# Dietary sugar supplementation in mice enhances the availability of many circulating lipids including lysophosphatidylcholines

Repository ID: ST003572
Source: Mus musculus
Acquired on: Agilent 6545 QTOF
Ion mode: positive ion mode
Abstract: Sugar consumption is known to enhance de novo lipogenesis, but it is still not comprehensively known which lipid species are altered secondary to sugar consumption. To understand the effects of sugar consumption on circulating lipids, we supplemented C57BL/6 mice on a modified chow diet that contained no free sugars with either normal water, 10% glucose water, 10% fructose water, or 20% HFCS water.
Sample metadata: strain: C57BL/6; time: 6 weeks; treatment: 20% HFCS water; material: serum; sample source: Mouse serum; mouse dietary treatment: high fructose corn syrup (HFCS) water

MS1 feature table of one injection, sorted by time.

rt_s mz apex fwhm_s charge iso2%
1007 891.5 1.8e3 20 1 -
1007 840.6 9.2e2 7 1 -
1008 789.6 4.1e2 8 - -
1008 484.4 3.4e2 7 - -
1010 788.6 6.4e2 7 - -
1010 767.6 1.2e3 8 - -
1010 724.6 5.6e2 5 - -
1010 849.6 3.5e2 7 - -
1011 469.4 3.7e2 4 - -
1012 788.6 6.5e2 5 - -
1012 511.4 4.6e2 3 - -
1012 772.5 4.4e2 10 - -
1012 890.5 4.0e2 7 - -
1012 704.5 3.4e2 6 - -
1012 772.6 1.7e3 8 - -
1012 750.5 1.1e3 6 - -
1012 807.6 6.0e2 6 1 -
1012 742.5 5.4e2 7 - -
1012 849.5 4.6e2 18 - -
1013 917.6 6.4e2 9 1 -
1013 900.6 7.9e2 8 1 -
1013 445.4 6.0e2 6 - -
1016 242.9 7.3e2 15 - -
1017 264.9 4.7e2 5 - -
1017 616.5 4.4e2 36 - -
1017 796.5 1.4e3 7 - -
1019 773.6 1.1e3 8 - -
1019 933.5 1.5e3 7 1 -
1019 976.7 3.5e2 5 - -
1020 818.6 5.4e2 2 - -
1021 795.6 4.4e2 5 - -
1021 528.4 4.4e2 61 - -
1021 704.5 4.1e2 14 - -
1022 766.6 9.9e2 8 - -
1022 652.6 3.9e2 12 - -
1022 486.4 8.5e2 5 - -
1022 556.5 8.4e2 2 - -
1022 823.6 3.9e2 10 - -
1023 818.6 8.9e2 8 - -
1023 247.2 4.6e2 7 - -
